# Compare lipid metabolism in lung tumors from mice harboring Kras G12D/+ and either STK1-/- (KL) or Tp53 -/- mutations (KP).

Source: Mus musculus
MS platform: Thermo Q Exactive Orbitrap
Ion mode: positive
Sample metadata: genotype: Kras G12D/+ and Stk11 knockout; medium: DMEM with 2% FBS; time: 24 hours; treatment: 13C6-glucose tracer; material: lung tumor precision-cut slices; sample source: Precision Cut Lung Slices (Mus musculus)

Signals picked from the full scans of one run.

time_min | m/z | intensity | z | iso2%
1.52 | 261.120 | 5.2e7 | 1 | 1
1.53 | 258.110 | 9.0e7 | 1 | 2
1.75 | 408.960 | 1.4e7 | - | -
1.78 | 490.963 | 1.4e7 | 1 | 30
1.80 | 597.010 | 1.1e7 | - | -
1.82 | 280.092 | 6.8e7 | - | -
1.82 | 362.095 | 1.4e7 | 1 | -
1.86 | 268.998 | 8.3e7 | - | -
1.86 | 283.102 | 3.6e7 | - | -
1.86 | 296.066 | 2.9e7 | 1 | 7
1.88 | 433.004 | 2.9e7 | 1 | -
1.89 | 299.076 | 1.5e7 | 1 | -
1.90 | 515.007 | 2.4e7 | - | -
1.95 | 351.001 | 1.3e7 | - | -
5.05 | 387.180 | 1.3e7 | 1 | 3
5.61 | 365.277 | 1.9e7 | 1 | -
5.65 | 279.232 | 3.3e7 | 1 | 2
5.66 | 343.295 | 1.8e8 | 1 | 2
5.79 | 303.232 | 1.4e7 | 1 | 2
5.85 | 301.285 | 3.0e7 | 1 | 1
5.94 | 319.284 | 1.4e7 | 1 | 1
5.95 | 460.294 | 1.4e7 | 1 | 4
5.95 | 336.311 | 1.3e7 | 1 | 1
6.05 | 490.293 | 1.2e7 | 1 | 4
6.21 | 399.250 | 2.2e7 | 1 | 2
6.22 | 267.172 | 2.2e7 | 1 | 1
6.26 | 372.310 | 2.2e7 | 1 | 3
6.27 | 492.308 | 1.3e7 | 1 | 4
6.29 | 468.308 | 1.5e8 | 1 | 4
6.29 | 471.318 | 1.9e7 | 1 | 6
6.36 | 371.327 | 1.3e8 | 1 | 3
6.36 | 268.263 | 1.4e7 | 1 | 1
6.45 | 490.290 | 3.2e7 | 1 | 4
6.45 | 481.351 | 1.3e7 | 1 | -
6.46 | 468.309 | 4.4e8 | 1 | 5
6.46 | 471.317 | 5.6e7 | 1 | 6
6.46 | 479.345 | 1.3e7 | - | -
6.47 | 555.292 | 1.3e7 | 1 | 5
6.55 | 516.306 | 1.7e7 | 1 | 4
6.58 | 542.324 | 1.7e7 | 1 | 5
6.59 | 313.273 | 1.1e7 | 1 | 2
6.60 | 467.277 | 1.9e7 | 1 | 3
6.60 | 485.287 | 1.9e7 | 1 | 4
6.62 | 518.324 | 1.2e7 | 1 | 5
6.64 | 329.316 | 1.7e7 | 1 | 2
6.69 | 494.324 | 5.5e8 | 1 | 5
6.69 | 497.333 | 4.8e7 | 1 | 3
6.75 | 516.306 | 5.8e7 | 1 | 4
6.76 | 452.277 | 1.7e7 | 1 | 3
6.82 | 542.322 | 1.2e7 | 1 | -
6.83 | 520.339 | 9.8e7 | 1 | 5
6.83 | 523.349 | 2.0e7 | 1 | 4
6.85 | 544.339 | 8.9e7 | 1 | 6
6.85 | 568.339 | 5.3e7 | 1 | 6
6.85 | 547.349 | 1.6e7 | 1 | 3
6.86 | 454.329 | 1.2e7 | 1 | 3
6.87 | 487.355 | 1.5e7 | 1 | 3
6.88 | 482.324 | 4.9e7 | 1 | 4
6.94 | 502.292 | 2.2e7 | 1 | 3
6.98 | 590.321 | 1.3e7 | 1 | -
7.00 | 568.339 | 1.6e8 | 1 | 7
7.00 | 571.349 | 2.0e7 | 1 | 5
7.01 | 520.340 | 2.6e8 | 1 | 6
7.01 | 523.349 | 5.2e7 | 1 | 4
7.02 | 544.339 | 2.3e8 | 1 | 6
7.02 | 547.349 | 4.5e7 | 1 | 4
7.03 | 542.322 | 2.0e7 | 1 | -
7.04 | 566.322 | 2.0e7 | 1 | -
7.09 | 526.292 | 3.9e7 | 1 | 5
7.10 | 400.342 | 1.0e8 | 1 | 4
7.10 | 478.293 | 2.8e7 | 1 | 4
7.11 | 502.292 | 6.6e7 | 1 | 5
7.11 | 496.340 | 6.5e8 | 1 | 5
7.11 | 499.349 | 7.9e7 | 1 | 3
7.21 | 454.293 | 2.5e7 | 1 | 4
7.24 | 346.274 | 1.1e8 | 1 | 3
7.24 | 351.229 | 2.0e7 | 1 | 3
7.25 | 300.289 | 1.2e7 | 1 | 2
7.25 | 282.279 | 1.2e7 | 1 | 2
7.26 | 570.355 | 1.9e7 | 1 | 6
7.26 | 583.324 | 1.1e7 | 1 | 8
7.27 | 518.321 | 5.4e7 | 1 | -
7.32 | 499.348 | 2.2e8 | 1 | 4
7.32 | 509.382 | 2.0e7 | 1 | -
7.32 | 507.375 | 1.4e7 | - | -
7.32 | 513.396 | 1.3e7 | 1 | -
7.32 | 508.379 | 1.2e7 | - | -
7.33 | 496.340 | 1.9e9 | 1 | 5
7.33 | 511.389 | 2.1e7 | 1 | -
7.38 | 522.355 | 3.2e7 | 1 | 5
7.39 | 426.357 | 1.1e7 | 1 | 5
7.43 | 454.293 | 1.1e8 | 1 | 4
7.43 | 457.302 | 2.5e7 | 1 | 3
7.57 | 522.356 | 2.5e8 | 1 | 6
7.57 | 525.365 | 4.8e7 | 1 | 8
7.57 | 544.337 | 3.0e7 | 1 | 5
7.65 | 510.355 | 1.2e7 | 1 | 5
7.66 | 348.289 | 1.3e7 | 1 | 3
7.67 | 480.309 | 4.1e7 | 1 | 5
7.68 | 420.332 | 1.7e7 | 1 | 2
7.70 | 518.322 | 4.7e7 | 1 | 4
7.71 | 286.310 | 2.9e7 | 1 | 12
7.71 | 329.268 | 2.5e7 | 1 | 3
7.71 | 354.260 | 2.4e7 | 1 | 1
7.71 | 332.278 | 1.4e7 | 1 | 1
7.72 | 351.250 | 4.7e7 | 1 | 3
7.75 | 388.302 | 2.0e7 | 1 | 2
7.75 | 572.371 | 1.3e7 | 1 | 8
7.77 | 502.327 | 7.0e7 | 1 | -
7.79 | 480.345 | 1.6e8 | 1 | -
7.79 | 504.342 | 5.1e7 | 1 | 4
7.81 | 482.360 | 1.7e8 | 1 | 4
7.81 | 515.386 | 2.5e7 | 1 | 4
7.81 | 510.355 | 1.5e7 | 1 | 5
7.91 | 438.298 | 2.9e8 | 1 | -
7.92 | 440.312 | 4.5e7 | 1 | 3
7.94 | 460.280 | 1.4e7 | 1 | 2
8.08 | 524.371 | 5.6e7 | 1 | 6
8.11 | 637.305 | 8.3e7 | 1 | 8
8.11 | 654.332 | 6.3e7 | 1 | 8
8.31 | 524.371 | 3.3e8 | 1 | 7
8.31 | 546.353 | 6.3e7 | 1 | 6
8.31 | 527.380 | 4.3e7 | 1 | 9
8.31 | 1047.734 | 2.0e7 | 1 | 20
8.40 | 963.641 | 1.3e7 | 1 | 16
8.42 | 518.370 | 1.3e7 | 1 | 5
9.14 | 655.585 | 2.9e7 | 1 | 10
10.11 | 521.456 | 1.5e7 | 1 | 7
10.27 | 548.475 | 1.2e7 | - | -
10.30 | 675.676 | 2.0e8 | 1 | 12
10.30 | 547.472 | 3.2e7 | - | -
10.30 | 736.511 | 1.3e7 | 1 | 10
10.32 | 884.543 | 1.9e7 | 1 | 15
10.33 | 849.506 | 1.6e7 | 1 | 15
10.37 | 585.240 | 1.5e7 | 1 | 4
10.37 | 801.506 | 1.4e7 | 1 | 13
10.37 | 772.548 | 1.1e7 | 1 | 8
10.45 | 573.487 | 7.1e7 | 1 | 8
10.45 | 762.527 | 4.3e7 | 1 | 10
10.45 | 745.501 | 2.3e7 | 1 | 9
10.45 | 597.487 | 1.1e7 | 1 | 10
10.53 | 523.472 | 1.0e8 | 1 | 7
10.53 | 712.512 | 2.3e7 | 1 | 10
10.53 | 526.482 | 1.8e7 | 1 | 10
10.53 | 695.485 | 1.6e7 | 1 | 8
10.61 | 788.543 | 4.5e7 | 1 | 12
10.61 | 771.516 | 2.1e7 | 1 | 12
10.64 | 700.490 | 3.5e7 | 1 | 9
10.66 | 1441.995 | 2.7e7 | 1 | 38
10.66 | 744.547 | 1.2e7 | 1 | 12
10.67 | 549.487 | 4.5e8 | 1 | 9
10.67 | 738.527 | 1.4e8 | 1 | 10
10.67 | 721.501 | 9.0e7 | 1 | 10
10.67 | 552.497 | 4.8e7 | 1 | 7
10.67 | 676.490 | 1.7e7 | 1 | 11
10.70 | 900.559 | 1.3e8 | 1 | 15
10.71 | 883.532 | 8.1e7 | 1 | 15
10.71 | 968.769 | 2.7e7 | 1 | 26
10.71 | 844.738 | 2.3e7 | - | -
10.73 | 835.532 | 3.1e7 | 1 | 14
10.73 | 862.542 | 1.2e7 | 1 | 16
10.74 | 876.559 | 5.7e7 | 1 | -
10.74 | 859.532 | 4.3e7 | 1 | -
10.74 | 852.559 | 3.2e7 | 1 | 14
10.74 | 602.513 | 2.4e7 | 1 | 8
10.74 | 845.741 | 1.3e7 | 1 | -
10.74 | 879.569 | 1.4e7 | 1 | 13
10.75 | 705.516 | 1.2e7 | 1 | 16
10.77 | 623.503 | 2.1e8 | 1 | 9
10.77 | 812.543 | 1.5e8 | 1 | 12
10.77 | 795.516 | 6.2e7 | 1 | 13
10.77 | 626.512 | 1.8e7 | 1 | 9
10.77 | 808.512 | 1.5e7 | 1 | 14
10.77 | 818.563 | 1.4e7 | 1 | 12
10.80 | 1542.026 | 1.7e7 | 1 | 51
10.80 | 784.512 | 1.3e7 | - | -
10.81 | 575.503 | 6.6e8 | 1 | 8
10.81 | 747.517 | 1.6e8 | 1 | 11
10.81 | 578.512 | 4.8e7 | 1 | 8
10.81 | 770.563 | 1.7e7 | 1 | -
10.82 | 764.543 | 2.8e8 | 1 | 11
10.82 | 599.503 | 1.6e8 | 1 | 6
10.82 | 788.543 | 9.2e7 | 1 | -
10.83 | 1494.026 | 3.8e7 | 1 | 43
10.84 | 771.516 | 5.0e7 | 1 | -
10.84 | 1518.026 | 2.0e7 | 1 | 50
10.84 | 717.554 | 1.9e7 | 1 | 10
10.85 | 702.506 | 4.4e7 | 1 | 11
10.86 | 902.575 | 2.6e7 | - | -
10.86 | 885.548 | 1.8e7 | 1 | -
10.87 | 878.575 | 1.3e7 | - | -
10.88 | 608.465 | 1.6e7 | 1 | 9
10.88 | 903.578 | 1.3e7 | 1 | 35
10.90 | 894.754 | 4.1e7 | 1 | 20
10.91 | 1227.757 | 2.8e7 | 1 | 31
10.92 | 838.559 | 1.2e7 | 1 | 17
10.92 | 649.519 | 1.2e7 | 1 | 11
10.93 | 563.503 | 1.3e7 | 1 | 10
10.94 | 726.506 | 2.8e7 | 1 | -
10.94 | 675.543 | 1.1e8 | 1 | 9
